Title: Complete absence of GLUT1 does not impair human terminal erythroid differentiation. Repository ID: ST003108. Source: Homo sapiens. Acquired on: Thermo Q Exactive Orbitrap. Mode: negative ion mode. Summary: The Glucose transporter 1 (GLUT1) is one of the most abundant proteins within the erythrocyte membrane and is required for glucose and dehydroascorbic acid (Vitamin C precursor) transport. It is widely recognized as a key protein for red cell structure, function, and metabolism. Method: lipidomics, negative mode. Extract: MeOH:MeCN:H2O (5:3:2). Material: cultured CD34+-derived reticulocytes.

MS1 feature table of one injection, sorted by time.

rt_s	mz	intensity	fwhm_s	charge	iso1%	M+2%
33	141.022	3.6e4	3	-	-	-
33	273.044	1.7e4	4	-	-	-
33	178.061	1.3e4	4	-	-	-
34	215.165	4.2e4	5	-	-	-
34	153.091	3.3e4	7	-	-	-
34	191.107	2.0e4	17	-	-	-
34	223.108	1.8e4	28	-	-	-
34	289.167	1.7e4	3	-	-	-
34	238.870	1.5e4	8	-	-	-
34	279.160	1.6e5	4	1	16	-
34	211.097	5.0e4	5	-	-	-
34	240.871	2.1e4	26	-	-	-
34	137.034	1.7e4	31	-	-	-
34	162.055	1.7e5	4	-	-	-
34	313.166	7.5e4	4	1	24	-
34	253.144	4.8e4	4	-	-	-
34	167.107	2.9e4	5	-	-	-
34	239.129	1.7e4	4	-	-	-
34	261.150	1.5e4	2	-	-	-
34	195.138	1.3e4	8	-	-	-
34	134.060	1.2e4	3	-	-	-
35	209.154	1.8e5	4	1	12	-
35	307.155	5.8e4	4	1	22	-
35	202.903	3.6e4	42	-	-	-
35	256.192	1.6e4	2	-	-	-
35	172.105	1.3e4	3	-	-	-
35	206.905	2.5e4	37	-	-	-
35	194.955	2.0e4	31	-	-	-
35	216.999	1.7e4	4	-	-	-
35	263.165	1.5e4	4	-	-	-
35	201.021	1.5e4	4	-	-	-
35	745.139	1.2e4	3	-	-	-
35	278.184	1.2e4	4	-	-	-
36	200.903	1.8e4	32	-	-	-
36	213.908	1.3e4	22	-	-	-
36	132.922	1.3e4	8	-	-	-
36	299.026	1.1e4	5	-	-	-
36	293.176	7.8e4	6	1	24	-
36	161.893	5.2e4	42	-	-	-
36	159.938	2.1e4	30	-	-	-
36	221.191	2.1e4	3	-	-	-
36	226.994	1.3e4	12	-	-	-
36	220.146	1.4e4	5	-	-	-
36	594.123	1.2e4	12	-	-	-
37	205.159	1.1e5	5	1	15	-
37	291.160	8.3e4	4	1	20	-
37	265.181	7.9e4	5	1	20	-
37	243.160	3.8e4	4	-	-	-
37	201.904	3.3e4	44	-	-	-
37	253.097	2.7e4	3	-	-	-
37	287.151	1.9e4	25	-	-	-
37	204.940	1.6e4	31	-	-	-
37	270.252	1.2e4	3	-	-	-
37	160.051	1.2e4	3	-	-	-
37	239.201	1.1e4	5	-	-	-
37	204.903	5.5e4	43	-	-	-
37	271.109	4.1e4	4	-	-	-
37	241.056	1.2e4	19	-	-	-
38	311.187	2.8e4	5	-	-	-
38	251.129	1.1e4	2	-	-	-
39	295.155	4.0e4	5	-	-	-
39	190.855	1.4e4	12	-	-	-
39	251.165	1.3e4	5	-	-	-
39	371.066	1.1e4	2	-	-	-
39	1116.214	1.3e4	4	-	-	-
39	173.092	1.3e4	3	-	-	-
40	207.138	1.6e4	5	-	-	-
40	185.129	1.3e4	2	-	-	-
40	286.166	1.3e4	6	-	-	-
40	218.129	1.2e4	2	-	-	-
40	273.136	1.2e4	2	-	-	-
40	343.213	2.2e4	3	-	-	-
40	209.093	2.0e4	33	-	-	-
40	237.135	1.4e4	4	-	-	-
40	271.228	1.3e4	14	-	-	-
40	745.139	1.0e4	4	-	-	-
41	331.155	1.1e4	3	-	-	-
41	268.983	3.6e4	5	-	-	-
41	167.070	1.2e4	15	-	-	-
42	225.110	9.5e4	4	-	-	-
42	325.166	5.2e4	5	-	-	-
42	281.176	3.8e4	7	-	-	-
42	241.085	2.4e4	4	-	-	-
42	204.026	1.2e4	3	-	-	-
42	224.104	1.0e4	3	-	-	-
42	299.186	2.2e4	5	-	-	-
42	146.024	1.3e4	20	-	-	-
42	165.055	1.3e4	5	-	-	-
42	312.973	1.1e4	2	-	-	-
42	201.149	1.1e4	5	-	-	-
43	152.082	2.7e4	56	-	-	-
43	252.135	1.8e4	29	-	-	-
43	249.149	1.6e4	8	-	-	-
43	200.129	1.2e4	4	-	-	-
43	301.144	1.1e4	3	-	-	-
43	189.979	1.1e4	3	-	-	-
44	247.170	9.0e4	6	1	20	-
44	183.077	2.7e4	49	-	-	-
44	203.904	2.4e4	33	-	-	-
44	198.856	1.2e4	4	-	-	-
44	288.182	1.0e4	4	-	-	-
44	244.120	9.4e3	3	-	-	-
44	327.181	3.7e4	5	-	-	-
44	245.093	1.1e4	6	-	-	-
44	243.135	1.0e4	3	-	-	-
44	179.101	1.7e4	31	-	-	-
44	201.940	1.3e4	4	-	-	-
44	192.853	9.8e3	6	-	-	-
45	255.079	2.0e5	5	1	15	33
45	371.066	1.4e4	16	-	-	-
45	239.129	1.2e4	8	-	-	-
45	540.054	1.2e4	6	-	-	-
45	1116.215	1.2e4	2	-	-	-
45	150.074	9.6e3	5	-	-	-
46	212.104	4.3e4	66	-	-	-
46	144.065	3.4e4	66	-	-	-
46	155.107	2.9e4	82	-	-	-
46	154.106	1.2e4	13	-	-	-
46	156.056	1.1e4	11	-	-	-
46	241.144	1.1e4	3	-	-	-
46	202.939	1.1e4	7	-	-	-
46	301.121	2.9e4	4	-	-	-
46	168.066	1.9e4	34	-	-	-
46	199.108	1.7e4	31	-	-	-
46	133.051	1.2e4	19	-	-	-
46	242.139	1.2e4	4	-	-	-
46	182.081	3.8e4	66	-	-	-
46	141.055	1.1e4	6	-	-	-
47	238.119	1.6e4	26	-	-	-
47	246.101	1.4e4	10	-	-	-
47	151.070	1.3e4	2	-	-	-
47	160.087	1.1e4	3	-	-	-
47	222.124	4.5e4	47	-	-	-
47	311.150	2.2e4	6	-	-	-
47	407.148	1.4e4	3	-	-	-
47	235.170	1.2e4	2	-	-	-
47	876.145	1.2e4	5	-	-	-
47	187.009	1.2e4	13	-	-	-
47	212.140	1.1e4	5	-	-	-
47	198.077	1.0e4	3	-	-	-
48	391.174	5.2e4	5	-	-	-
48	331.153	3.1e4	4	-	-	-
48	201.021	1.8e4	3	-	-	-
48	221.104	1.6e4	21	-	-	-
48	160.051	1.5e4	16	-	-	-
48	345.147	1.3e4	3	-	-	-
48	145.076	1.3e4	8	-	-	-
48	265.156	1.2e4	5	-	-	-
48	215.165	1.1e4	4	-	-	-
48	164.348	1.1e4	2	-	-	-
48	150.066	1.3e5	61	-	-	-
48	162.066	3.6e4	50	-	-	-
48	347.127	2.6e4	3	-	-	-
48	259.120	1.3e4	10	-	-	-
48	204.077	1.2e4	3	-	-	-
48	506.992	1.2e4	4	-	-	-
48	214.144	1.2e4	5	-	-	-
49	216.114	1.5e4	21	-	-	-
49	313.166	1.4e4	5	-	-	-
49	240.135	1.3e4	15	-	-	-
49	220.109	3.1e4	47	-	-	-
49	131.035	2.5e4	41	-	-	-
49	175.062	1.7e4	23	-	-	-
49	280.167	1.3e4	9	-	-	-
49	255.171	1.1e4	5	-	-	-
49	214.098	1.0e4	5	-	-	-
49	166.098	4.9e4	49	-	-	-
49	164.071	2.4e4	11	-	-	-
49	188.128	2.1e4	34	-	-	-
49	198.088	1.7e4	27	-	-	-
49	237.124	1.7e4	32	-	-	-
49	210.113	1.2e4	20	-	-	-
50	125.071	7.0e4	54	-	-	-
50	243.160	1.8e4	8	-	-	-
50	233.104	1.5e4	19	-	-	-
50	289.167	1.5e4	20	-	-	-
50	150.001	1.4e4	15	-	-	-
50	213.847	1.4e4	12	-	-	-
50	241.156	1.4e4	20	-	-	-
50	241.109	1.2e4	7	-	-	-
50	173.092	1.2e4	11	-	-	-
50	153.091	1.1e4	5	-	-	-
50	271.192	3.5e4	5	-	-	-
50	171.067	2.9e4	45	-	-	-
50	263.152	1.9e4	42	-	-	-
50	241.119	1.3e4	23	-	-	-
50	301.167	1.2e4	13	-	-	-
50	223.120	1.2e4	13	-	-	-
50	375.179	1.1e4	3	-	-	-
50	185.129	1.0e4	7	-	-	-
51	224.140	3.6e4	52	-	-	-
51	169.061	2.0e4	42	-	-	-
51	157.061	1.5e4	23	-	-	-
51	132.044	1.4e4	17	-	-	-
51	308.162	1.3e4	10	-	-	-
51	228.168	1.3e4	4	-	-	-
51	245.140	1.2e4	11	-	-	-
51	137.071	1.3e5	70	-	-	-
51	127.086	9.2e4	55	-	-	-
51	151.050	5.2e4	57	-	-	-
51	155.082	5.0e4	60	-	-	-
51	191.082	2.5e4	50	-	-	-
51	250.156	2.5e4	51	-	-	-
51	275.152	1.8e4	29	-	-	-
51	174.933	1.5e4	28	-	-	-
51	269.140	1.4e4	4	-	-	-
51	251.140	1.3e4	19	-	-	-
51	167.082	6.9e4	80	-	-	-
51	327.182	3.7e4	4	-	-	-
51	246.125	1.9e4	23	-	-	-
51	206.129	1.4e4	20	-	-	-
51	243.135	1.3e4	11	-	-	-
51	1115.213	1.3e4	9	-	-	-
51	151.070	1.2e4	5	-	-	-
51	224.104	1.2e4	7	-	-	-
52	223.097	1.8e4	10	-	-	-
52	173.071	1.7e4	23	-	-	-
52	219.175	1.7e4	8	-	-	-
52	134.071	1.6e4	24	-	-	-
52	296.161	1.2e4	5	-	-	-
52	297.171	2.9e4	6	-	-	-
52	173.081	1.9e4	33	-	-	-
52	307.155	1.7e4	8	-	-	-
52	170.093	1.6e4	17	-	-	-
52	875.146	1.3e4	11	-	-	-
52	172.829	1.2e4	5	-	-	-
52	158.071	1.2e4	8	-	-	-
52	141.055	1.1e4	6	-	-	-
52	151.039	1.1e4	6	-	-	-
52	165.077	1.1e4	3	-	-	-
53	156.066	2.0e4	32	-	-	-
53	266.151	1.6e4	31	-	-	-
53	196.097	1.4e4	25	-	-	-
53	195.077	1.4e4	18	-	-	-
53	295.155	5.3e4	4	-	-	-
53	251.165	4.5e4	5	-	-	-
53	263.165	3.9e4	7	-	-	-
53	166.061	1.7e4	29	-	-	-
53	149.060	1.4e4	16	-	-	-
53	138.074	1.4e4	7	-	-	-
53	132.922	1.2e4	12	-	-	-
53	159.055	1.1e4	10	-	-	-
53	342.044	1.0e4	4	-	-	-
54	209.154	3.6e4	5	-	-	-
54	178.061	1.6e4	19	-	-	-
54	1175.180	1.4e4	21	-	-	-
54	180.113	1.9e4	32	-	-	-
55	163.087	6.7e4	73	-	-	-
55	165.102	2.8e4	73	-	-	-
55	167.107	2.4e4	7	-	-	-
55	128.070	1.1e4	4	-	-	-
55	197.129	3.7e4	74	-	-	-
55	174.992	3.7e4	59	-	-	-
55	139.050	2.1e4	52	-	-	-
55	144.056	2.1e4	32	-	-	-
55	286.166	1.3e4	13	-	-	-
55	299.027	1.3e4	6	-	-	-
55	213.908	1.3e4	3	-	-	-
55	189.103	1.2e4	13	-	-	-
55	301.144	1.1e4	3	-	-	-
55	265.156	1.1e4	6	-	-	-
56	153.102	1.2e5	88	-	-	-
56	214.851	4.5e4	26	-	-	-
56	245.150	1.5e4	27	-	-	-
56	141.021	1.4e4	7	-	-	-
56	198.124	1.3e4	19	-	-	-
56	289.145	3.0e4	4	-	-	-
56	267.160	2.5e4	4	-	-	-
57	249.113	9.6e4	4	-	-	-
57	229.181	2.3e4	7	-	-	-
57	1117.212	1.4e4	19	-	-	-
57	278.151	1.3e4	4	-	-	-
57	673.411	7.0e4	3	1	36	-
57	307.958	1.2e4	2	-	-	-
58	253.155	1.6e4	20	-	-	-
58	270.252	1.6e4	15	-	-	-
58	216.848	1.4e4	15	-	-	-
58	375.158	7.1e4	5	-	-	-
58	206.850	6.1e4	29	-	-	-
58	208.848	5.4e4	29	-	-	-
58	135.055	3.4e4	57	-	-	-
58	225.124	2.9e4	65	-	-	-
58	219.113	1.8e4	30	-	-	-
59	143.045	1.4e5	64	-	-	-
59	249.186	1.3e5	4	-	-	-
59	183.113	9.7e4	73	-	-	-
59	209.849	6.5e4	28	-	-	-
59	139.087	4.7e4	66	-	-	-
59	141.066	3.8e4	64	-	-	-
59	224.165	3.2e4	4	-	-	-
59	270.207	3.2e4	3	-	-	-
59	169.122	3.0e4	35	-	-	-
59	191.107	2.9e4	10	-	-	-
59	186.113	2.8e4	65	-	-	-
59	180.102	2.7e4	64	-	-	-
59	185.092	2.6e4	64	-	-	-
59	227.140	2.5e4	34	-	-	-
59	478.198	2.3e4	3	-	-	-
59	175.087	2.1e4	34	-	-	-
59	202.108	1.7e4	30	-	-	-
59	241.144	1.7e5	3	-	-	-
59	212.849	1.2e5	28	-	-	-
59	193.159	9.1e4	4	-	-	-
59	140.071	9.0e4	73	-	-	-
59	177.091	8.6e4	4	-	-	-
59	218.094	8.3e4	5	-	-	-
59	292.649	7.4e4	4	-	-	-
59	473.155	5.1e4	5	-	-	-
59	210.931	4.8e4	44	-	-	-
59	248.140	4.5e4	53	-	-	-
59	369.105	4.1e4	4	-	-	-
59	409.116	3.9e4	5	-	-	-
59	235.134	3.8e4	5	-	-	-
59	193.123	3.0e4	3	-	-	-
59	1028.159	2.8e4	5	-	-	-
59	325.166	2.8e4	5	-	-	-
59	377.156	2.7e4	5	-	-	-
59	219.175	2.7e4	4	-	-	-
59	968.195	2.7e4	23	-	-	-
59	315.158	2.2e4	3	-	-	-
59	213.124	2.2e4	35	-	-	-
59	145.086	1.9e4	33	-	-	-
59	284.162	1.9e4	63	-	-	-
59	198.856	1.8e4	12	-	-	-
60	291.160	1.8e5	4	1	24	60
60	378.153	1.8e5	4	-	-	-
60	178.858	1.7e5	28	-	-	-
60	293.700	1.4e5	4	-	-	-
60	197.154	1.3e5	5	-	-	-
60	457.182	1.1e5	4	-	-	-
60	609.341	1.0e5	2	-	-	-
60	367.108	8.8e4	4	-	-	-
60	410.114	7.6e4	4	-	-	-
60	361.164	6.1e4	4	-	-	-
60	269.151	5.8e4	111	-	-	-
60	205.122	5.7e4	5	-	-	-
60	236.484	5.5e4	2	-	-	-
60	294.162	5.5e4	4	-	-	-
60	412.075	5.2e4	5	-	-	-
60	223.145	4.2e4	57	-	-	-
60	413.135	4.2e4	3	-	-	-
60	184.051	4.0e4	4	-	-	-
60	202.029	3.7e4	6	-	-	-
60	471.056	3.6e4	4	-	-	-
60	435.187	3.0e4	4	-	-	-
60	170.081	2.4e4	64	-	-	-
60	394.127	2.3e4	2	-	-	-
60	219.125	2.3e4	35	-	-	-
60	176.092	2.1e4	7	-	-	-
60	553.256	2.1e4	2	-	-	-
60	143.081	2.0e4	30	-	-	-
60	174.860	1.7e5	28	-	-	-
60	180.855	6.2e4	28	-	-	-
60	451.165	5.5e4	4	-	-	-
60	179.856	5.0e4	27	-	-	-
60	132.899	4.6e4	11	-	-	-
60	184.858	4.1e4	25	-	-	-
60	377.208	3.6e4	4	-	-	-
60	531.274	3.6e4	4	-	-	-
60	468.056	3.2e4	2	-	-	-
60	255.135	2.9e4	65	-	-	-
60	150.888	2.8e4	24	-	-	-
60	469.055	2.6e4	4	-	-	-
60	140.082	2.2e4	50	-	-	-
60	226.994	2.1e4	40	-	-	-
60	354.030	1.8e4	7	-	-	-
60	238.156	1.6e4	25	-	-	-
61	177.859	1.8e5	30	-	-	-
61	182.856	1.0e5	28	-	-	-
61	197.093	5.4e4	66	-	-	-
61	137.891	5.2e4	9	-	-	-
61	207.113	5.1e4	82	-	-	-
61	967.196	3.5e4	66	-	-	-
61	215.009	3.4e4	64	-	-	-
61	159.102	2.6e4	63	-	-	-
61	409.095	2.4e4	3	-	-	-
61	209.093	2.3e4	28	-	-	-
61	250.120	2.2e4	32	-	-	-
61	215.165	2.0e4	11	-	-	-
61	237.072	1.9e4	5	-	-	-
61	151.087	6.7e4	73	-	-	-
61	214.846	3.9e4	27	-	-	-
61	188.082	3.6e4	51	-	-	-
61	154.097	3.0e4	51	-	-	-
61	305.068	3.0e4	8	-	-	-
61	177.102	2.7e4	59	-	-	-
61	257.151	2.2e4	63	-	-	-
61	205.098	2.2e4	48	-	-	-
61	225.186	2.2e4	60	-	-	-
61	143.020	2.1e4	6	-	-	-
61	168.066	1.9e4	28	-	-	-
61	157.061	1.9e4	15	-	-	-
61	264.135	1.9e4	35	-	-	-
61	195.855	1.9e4	4	-	-	-
61	142.050	1.6e4	59	-	-	-
61	193.109	1.5e4	19	-	-	-
62	320.098	3.5e4	7	-	-	-
62	401.097	2.2e4	8	-	-	-
62	150.055	2.1e4	27	-	-	-
62	235.120	2.0e4	7	-	-	-
